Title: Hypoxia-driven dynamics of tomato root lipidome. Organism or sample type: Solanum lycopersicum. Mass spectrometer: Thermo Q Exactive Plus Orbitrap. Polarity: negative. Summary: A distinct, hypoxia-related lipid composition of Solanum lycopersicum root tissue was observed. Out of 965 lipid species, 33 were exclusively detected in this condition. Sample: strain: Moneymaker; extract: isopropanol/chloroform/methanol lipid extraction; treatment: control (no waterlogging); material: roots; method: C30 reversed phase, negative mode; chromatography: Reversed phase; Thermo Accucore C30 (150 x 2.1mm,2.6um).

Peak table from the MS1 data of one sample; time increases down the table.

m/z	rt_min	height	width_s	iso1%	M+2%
112.9803	17.36	2.0e5	22	-	-
828.5763	17.37	3.8e5	11	52	16
113.0226	17.37	2.1e5	2	-	-
121.0281	17.37	1.5e5	32	-	-
180.9723	17.37	7.9e4	39	-	-
744.5554	17.38	2.0e5	10	49	15
842.5864	17.38	1.1e5	22	50	18
782.5706	17.38	5.9e4	11	53	-
116.9196	17.42	3.9e5	3	-	-
146.9222	17.42	9.9e4	113	12	-
113.0228	17.43	2.1e5	6	-	-
112.9445	17.44	1.4e5	3	-	-
134.8934	17.47	1.9e5	5	-	-
113.9875	17.48	4.9e5	3	-	-
248.9602	17.49	4.5e5	12	-	-
134.8934	17.53	2.9e5	11	-	-
113.0227	17.53	2.1e5	6	-	-
197.9624	17.53	9.4e4	41	-	-
112.9802	17.56	1.9e5	11	-	-
113.0234	17.56	1.9e5	4	-	-
844.6519	17.57	1.7e5	9	56	14
846.6226	17.59	7.1e4	9	46	-
303.8984	17.59	7.0e4	17	-	-
113.9248	17.60	2.7e5	7	-	-
117.9351	17.63	4.0e5	2	-	-
113.9248	17.63	2.8e5	4	-	-
142.9278	17.65	2.6e5	16	-	-
765.5287	17.66	3.9e5	7	51	16
874.6627	17.67	2.4e5	17	-	-
112.9803	17.67	1.7e5	13	-	-
112.9458	17.67	1.7e5	6	-	-
811.5189	17.68	7.4e4	9	-	-
160.8916	17.68	5.8e4	28	-	-
112.9445	17.69	1.3e5	3	-	-
875.6660	17.69	1.2e5	17	40	-
113.0221	17.70	1.4e5	3	-	-
134.8934	17.71	4.2e5	5	-	-
333.8559	17.71	5.8e4	26	-	-
113.9248	17.74	2.3e5	5	-	-
342.8549	17.74	9.7e4	11	-	-
657.5832	17.74	5.8e4	10	44	-
134.8934	17.76	5.0e5	7	-	-
258.9007	17.76	4.1e5	25	-	-
782.5706	17.76	2.7e5	10	54	11
200.8581	17.76	1.6e5	24	-	-
136.8904	17.76	1.6e5	16	-	-
259.9006	17.76	8.7e4	24	-	-
280.8982	17.76	7.3e4	13	-	-
135.8935	17.76	7.0e4	13	-	-
294.9502	17.76	6.7e4	38	16	-
134.8936	17.84	3.9e5	2	-	-
113.9248	17.84	2.6e5	3	-	-
112.9800	17.84	1.9e5	8	-	-
946.6904	17.84	1.7e5	10	62	-
529.4625	17.87	6.2e4	11	46	-
113.0228	17.88	2.2e5	5	-	-
112.9803	17.88	1.9e5	12	-	-
138.0184	17.88	1.3e5	113	-	-
796.5863	17.88	1.0e5	10	49	18
113.9248	17.89	2.9e5	14	-	-
142.9278	17.89	2.3e5	20	-	-
956.6135	17.89	9.1e4	10	64	27
910.6238	17.90	8.9e4	9	70	24
112.9449	17.92	1.5e5	2	-	-
145.0494	17.97	3.1e5	139	-	-
128.0340	17.97	9.8e4	57	-	-
113.0233	18.00	1.9e5	8	-	-
116.9196	18.01	4.5e5	2	-	-
112.9803	18.01	1.8e5	10	-	-
773.5800	18.02	7.7e4	10	19	-
112.9459	18.05	1.7e5	4	-	-
668.5836	18.06	1.8e5	10	-	-
112.9442	18.06	1.2e5	9	-	-
127.0387	18.08	6.0e4	16	-	-
736.5712	18.09	2.8e5	10	52	-
782.5608	18.09	1.4e5	10	60	20
669.5870	18.09	9.1e4	10	-	-
113.0229	18.10	2.2e5	2	-	-
112.9804	18.10	1.7e5	12	-	-
158.9897	18.10	1.2e5	23	-	-
117.9349	18.12	4.7e5	7	-	-
149.9357	18.12	2.9e5	11	-	-
113.9248	18.14	3.0e5	5	-	-
134.8934	18.14	2.7e5	24	-	-
113.0235	18.14	2.0e5	6	-	-
112.9805	18.14	1.6e5	9	-	-
333.8558	18.14	6.4e4	14	-	-
213.9101	18.16	1.5e5	27	-	-
113.0220	18.19	1.2e5	4	-	-
133.9223	18.20	2.9e5	92	-	-
100.9245	18.20	1.8e5	28	-	-
113.9248	18.21	3.5e5	7	-	-
118.9228	18.21	3.4e5	16	-	-
142.9278	18.21	3.0e5	23	-	-
224.8798	18.21	1.7e5	73	-	-
112.9803	18.21	1.6e5	8	-	-
146.9206	18.21	1.4e5	28	-	-
162.8923	18.21	1.2e5	111	-	-
159.8928	18.21	9.4e4	97	-	-
101.9226	18.21	6.6e4	63	-	-
160.9344	18.21	6.4e4	58	-	-
872.6376	18.21	6.1e4	10	-	-
868.6075	18.21	5.6e4	10	59	-
161.8929	18.21	5.5e4	16	-	-
874.6628	18.22	2.4e5	13	47	19
146.9265	18.22	7.8e4	53	-	-
102.9305	18.22	5.6e4	16	-	-
113.0229	18.23	1.9e5	5	-	-
117.9177	18.26	2.2e5	26	-	-
101.9323	18.26	2.0e5	96	-	-
160.8916	18.26	8.9e4	26	-	-
187.8880	18.26	8.3e4	68	-	-
855.5948	18.27	1.4e5	12	-	-
854.5915	18.29	2.9e5	13	-	-
130.9277	18.29	1.4e5	86	-	-
112.9802	18.30	1.8e5	14	-	-
814.5767	18.30	9.7e4	11	-	-
884.6387	18.34	2.6e5	11	56	18
158.9897	18.34	1.1e5	13	-	-
652.5867	18.34	6.8e4	9	59	-
117.9349	18.35	4.5e5	5	-	-
146.9223	18.35	9.7e4	48	-	-
147.9200	18.35	7.6e4	171	-	-
812.5716	18.37	4.5e5	12	57	-
149.9357	18.37	3.0e5	27	-	-
113.0227	18.37	2.1e5	4	-	-
715.5847	18.37	7.2e4	12	52	-
113.0233	18.41	1.8e5	2	-	-
117.9349	18.42	4.1e5	5	-	-
113.0226	18.43	1.8e5	1	-	-
112.9448	18.44	1.6e5	5	-	-
112.9801	18.45	1.9e5	10	-	-
160.8916	18.45	9.4e4	72	-	-
113.0226	18.47	1.9e5	3	-	-
117.9176	18.48	1.6e5	4	-	-
113.0238	18.48	1.4e5	4	-	-
158.9897	18.50	1.1e5	12	-	-
117.9349	18.55	4.4e5	3	-	-
112.9454	18.57	2.0e5	10	-	-
113.0222	18.57	1.5e5	3	-	-
206.8826	18.57	6.4e4	62	-	-
872.6386	18.59	3.5e5	11	52	18
112.9802	18.59	2.0e5	16	-	-
112.9460	18.61	1.5e5	3	-	-
112.9445	18.63	1.6e5	2	-	-
857.6548	18.63	5.6e4	8	-	-
113.0226	18.64	2.3e5	2	-	-
117.9349	18.65	4.7e5	8	-	-
113.9248	18.65	2.7e5	11	-	-
856.6517	18.66	9.7e4	10	-	-
188.8871	18.66	7.6e4	83	-	-
113.0233	18.67	2.2e5	3	-	-
117.9177	18.69	1.8e5	16	-	-
334.8546	18.70	7.4e4	34	-	-
142.9278	18.72	2.6e5	24	-	-
117.9349	18.73	4.7e5	8	-	-
113.9248	18.73	2.8e5	11	-	-
134.8934	18.73	2.7e5	27	-	-
112.9802	18.73	2.0e5	18	-	-
212.8490	18.77	7.3e4	46	-	-
112.9444	18.78	1.5e5	5	-	-
112.9455	18.80	1.9e5	3	-	-
113.0240	18.80	1.2e5	2	-	-
999.7255	18.80	7.6e4	11	-	-
784.5863	18.81	2.8e5	9	43	15
998.7219	18.82	1.2e5	11	-	-
149.9357	18.84	3.0e5	18	-	-
114.9884	18.84	1.4e5	276	-	-
158.9897	18.84	1.3e5	19	-	-
197.9624	18.84	1.1e5	33	-	-
543.4782	18.84	6.9e4	11	-	-
750.5866	18.84	5.9e4	7	42	-
112.9447	18.85	1.6e5	5	-	-
113.9248	18.89	2.4e5	5	-	-
798.5929	18.89	2.1e5	10	-	-
112.9806	18.89	1.8e5	14	-	-
112.9802	18.94	1.9e5	11	-	-
121.0281	18.94	1.6e5	121	-	-
113.0218	18.94	1.0e5	3	-	-
294.9502	18.94	7.4e4	27	-	-
112.9458	18.96	1.8e5	8	-	-
117.9349	18.98	4.7e5	20	-	-
117.9177	18.98	1.9e5	29	-	-
100.9245	18.98	1.7e5	36	-	-
218.8774	18.98	1.5e5	98	-	-
210.9158	18.98	9.0e4	12	-	-
113.9248	18.99	2.9e5	12	-	-
149.9357	18.99	2.9e5	25	-	-
112.9806	18.99	1.8e5	11	-	-
200.8581	19.01	1.3e5	13	-	-
259.9006	19.01	7.9e4	13	-	-
330.8569	19.01	5.9e4	31	-	-
113.0231	19.02	2.1e5	11	-	-
336.8556	19.02	1.0e5	32	17	-
228.9054	19.02	7.3e4	38	-	-
333.8559	19.03	6.3e4	17	-	-
134.8933	19.05	3.5e5	5	-	-
258.9007	19.06	3.5e5	13	-	-
116.9196	19.07	5.0e5	2	-	-
856.6527	19.07	6.5e4	9	56	17
112.9801	19.09	2.1e5	7	-	-
860.6384	19.09	6.5e4	9	56	-
713.6134	19.09	5.7e4	14	-	-
248.9602	19.09	2.9e5	32	5	-
271.0160	19.09	1.7e5	33	11	-
100.9245	19.09	1.5e5	14	-	-
826.5875	19.09	1.2e5	9	68	25
113.0229	19.12	2.1e5	9	-	-
290.8656	19.12	6.1e4	43	-	-
780.5973	19.13	2.2e5	8	48	14
712.6099	19.13	1.2e5	13	-	-
112.9457	19.14	1.6e5	5	-	-
113.0238	19.23	1.4e5	3	-	-
158.9897	19.23	1.1e5	30	-	-
960.7062	19.23	5.8e4	8	-	-
112.9458	19.24	1.5e5	3	-	-
636.5927	19.26	7.2e4	9	43	-
544.4817	19.26	6.5e4	8	-	-
699.5895	19.27	1.3e5	9	53	-
543.4782	19.27	1.1e5	12	-	-
672.5708	19.27	8.2e4	7	40	-
842.6706	19.27	7.5e4	14	-	-
782.5246	19.28	8.5e4	8	-	-
101.9227	19.28	6.2e4	24	-	-
890.6847	19.32	1.9e5	14	-	-
156.9799	19.33	4.4e5	4	-	-
134.8934	19.33	2.9e5	22	-	-
149.9357	19.37	2.8e5	5	-	-
112.9803	19.37	1.8e5	22	-	-
160.9173	19.37	1.6e5	45	-	-
117.9273	19.38	4.8e5	96	-	-
113.9248	19.38	3.3e5	16	-	-
142.9278	19.38	3.0e5	48	-	-
868.6075	19.38	2.4e5	17	54	-
117.9177	19.38	2.3e5	21	-	-
114.9327	19.38	2.2e5	131	-	-
113.0239	19.38	1.4e5	4	-	-
134.9205	19.38	8.2e4	49	-	-
147.9200	19.38	7.5e4	207	-	-
956.6653	19.40	2.0e5	9	53	19
768.5974	19.40	1.4e5	6	61	-
700.6112	19.40	7.3e4	7	40	-
814.5875	19.40	7.1e4	7	51	23
236.9299	19.40	6.6e4	26	-	-
113.0228	19.43	1.8e5	3	-	-
158.9896	19.43	8.4e4	3	-	-
880.6391	19.44	1.2e5	10	-	-
113.9248	19.47	2.9e5	6	-	-
879.6353	19.47	1.6e5	10	-	-
112.9805	19.48	1.8e5	22	-	-
130.9277	19.49	1.2e5	11	-	-
898.6544	19.49	9.6e4	13	59	-
158.9897	19.53	1.1e5	10	-	-
127.0387	19.53	5.8e4	13	-	-
780.5973	19.55	4.4e5	11	46	12
712.6099	19.55	3.4e5	9	36	12
149.9357	19.55	3.1e5	22	-	-
113.0228	19.55	2.3e5	10	-	-
138.0184	19.55	1.4e5	69	-	-
853.6198	19.55	9.6e4	8	46	13
112.9466	19.55	9.4e4	4	-	-
336.8557	19.55	7.5e4	11	-	-
113.9248	19.57	2.7e5	7	-	-
826.5873	19.57	2.4e5	10	49	21
870.6224	19.57	2.4e5	8	47	13
112.9874	19.60	2.0e5	15	-	-
206.8827	19.60	6.9e4	18	-	-
112.9802	19.62	2.1e5	12	-	-
112.9450	19.62	1.8e5	13	-	-
299.9190	19.62	5.5e4	41	-	-
231.9313	19.65	2.3e5	64	-	-
810.6019	19.65	7.1e4	10	61	19
113.0229	19.67	2.2e5	3	-	-
112.9804	19.67	2.0e5	14	-	-
772.5864	19.67	1.1e5	10	52	19
113.0236	19.69	1.3e5	2	-	-
248.9602	19.74	3.7e5	19	4	-
257.9084	19.74	6.0e4	39	-	-
112.9457	19.75	1.8e5	7	-	-
121.0281	19.75	1.5e5	9	-	-
180.9723	19.76	8.7e4	41	-	-
158.9898	19.79	1.1e5	22	-	-
527.4469	19.81	1.8e5	8	37	6
131.0337	19.81	1.1e5	83	-	-
149.9357	19.82	2.8e5	24	-	-
197.9624	19.82	9.5e4	27	-	-
145.0494	19.83	2.4e5	47	-	-
112.9803	19.87	2.0e5	20	-	-
121.0281	19.87	1.5e5	68	-	-
867.6358	19.87	1.3e5	10	53	-
128.9582	19.87	6.7e4	172	-	-
666.6042	19.87	6.1e4	7	44	-
872.6833	19.88	2.5e5	10	65	19
160.8916	19.88	8.0e4	33	-	-
236.9298	19.88	5.9e4	26	-	-
294.9502	19.88	5.8e4	24	-	-
127.0387	19.88	5.6e4	11	-	-
113.0237	19.89	1.7e5	5	-	-
940.6701	19.89	6.5e4	9	64	23
134.9205	19.90	6.8e4	24	-	-
117.9349	19.91	4.9e5	8	-	-
113.9248	19.91	2.8e5	7	-	-
222.8777	19.92	3.9e5	28	-	-
160.9173	19.92	1.5e5	26	-	-
114.9327	19.93	2.1e5	26	-	-
213.9101	19.93	1.2e5	26	-	-
188.8871	19.93	7.0e4	29	-	-
145.9256	19.93	6.3e4	26	-	-
117.9272	19.94	4.5e5	27	-	-
113.9248	19.94	3.1e5	5	-	-
133.9223	19.94	2.5e5	26	-	-
117.9177	19.94	2.1e5	26	-	-
146.9206	19.94	1.3e5	23	-	-
130.9277	19.94	1.2e5	26	-	-
798.6017	19.94	7.5e4	9	47	18
118.9351	19.94	6.4e4	26	-	-
164.8944	19.94	6.3e4	25	-	-
134.8934	19.97	2.4e5	9	-	-
112.9803	19.97	2.2e5	7	-	-
112.9447	19.98	1.6e5	7	-	-
970.6809	19.98	6.4e4	15	-	-
764.6023	20.00	4.1e5	9	51	13
902.6940	20.00	3.0e5	15	60	24
117.9349	20.01	4.4e5	4	-	-
696.6149	20.02	2.7e5	9	44	12
679.5672	20.02	1.0e5	9	64	15
811.6046	20.03	4.1e5	10	-	-
113.0228	20.03	2.2e5	12	-	-
824.6179	20.04	8.1e4	7	40	-
112.9803	20.06	2.0e5	10	-	-
812.6078	20.06	1.3e5	8	-	-
336.8556	20.10	7.6e4	19	-	-
113.9248	20.11	2.9e5	7	-	-
219.8781	20.11	2.7e5	26	-	-
134.8933	20.11	2.6e5	3	-	-
258.9007	20.11	1.9e5	21	-	-
113.0238	20.11	1.5e5	3	-	-
136.8903	20.11	8.6e4	21	-	-
156.9799	20.12	4.1e5	26	-	-
118.9228	20.12	2.6e5	7	-	-
112.9803	20.12	1.9e5	14	-	-
112.9804	20.12	1.8e5	11	-	-
112.9457	20.12	1.7e5	2	-	-
146.9265	20.12	7.5e4	27	-	-
200.8581	20.12	7.1e4	21	-	-
794.6128	20.14	7.3e4	11	50	21
782.6123	20.14	6.8e4	8	47	-
210.9158	20.15	6.9e4	26	-	-
113.0224	20.17	1.8e5	5	-	-
984.6451	20.18	9.2e4	7	65	22
974.7218	20.18	8.1e4	10	55	24
821.6302	20.18	7.5e4	9	56	-
938.6550	20.20	1.8e5	7	50	16
112.9449	20.20	1.8e5	8	-	-
149.9357	20.23	2.5e5	5	4	-
113.0229	20.23	1.8e5	6	-	-
752.6023	20.23	1.2e5	13	46	13
103.0386	20.24	1.2e5	66	-	-
559.5001	20.25	6.8e4	12	18	-
113.9875	20.29	4.3e5	4	-	-
684.6148	20.29	2.5e5	10	46	-
146.9223	20.36	9.6e4	34	-	-
158.9898	20.38	9.7e4	13	-	-
113.9248	20.40	2.0e5	6	-	-
112.9808	20.40	1.6e5	7	-	-
112.9452	20.43	1.7e5	9	-	-
112.9800	20.44	1.9e5	11	-	-
713.6052	20.44	7.4e4	7	39	-
113.0229	20.45	2.0e5	10	-	-
900.6701	20.49	7.3e4	10	58	-
184.8889	20.51	6.9e4	25	-	-
156.9799	20.52	3.3e5	32	4	-
142.9278	20.52	2.6e5	9	-	-
134.8934	20.52	2.5e5	18	-	-
219.8781	20.52	2.3e5	27	-	-
258.9007	20.52	1.9e5	21	-	-
271.0160	20.52	1.4e5	18	-	-
130.9277	20.52	1.2e5	20	-	-
190.8875	20.52	1.2e5	28	-	-
162.8924	20.52	1.1e5	30	15	-
210.9158	20.52	7.2e4	24	-	-
188.8871	20.52	7.1e4	18	-	-
257.9084	20.52	5.8e4	21	-	-
117.9349	20.53	5.0e5	6	-	-
222.8777	20.53	4.1e5	28	-	-
118.9228	20.53	3.0e5	7	-	-
133.9223	20.53	2.9e5	23	-	-
220.8770	20.53	2.5e5	27	-	-
248.9602	20.53	2.5e5	15	-	-
216.8790	20.53	2.2e5	26	-	-
114.9327	20.53	2.1e5	24	-	-
101.9323	20.53	1.9e5	25	-	-
100.9245	20.53	1.8e5	29	-	-
213.9101	20.53	1.6e5	20	13	-
902.6947	20.53	1.5e5	11	42	14
221.8783	20.53	1.5e5	25	-	-
218.8774	20.53	1.3e5	28	-	-
159.8928	20.53	8.4e4	27	-	-
187.8880	20.53	8.3e4	23	-	-
160.8916	20.53	8.3e4	30	-	-
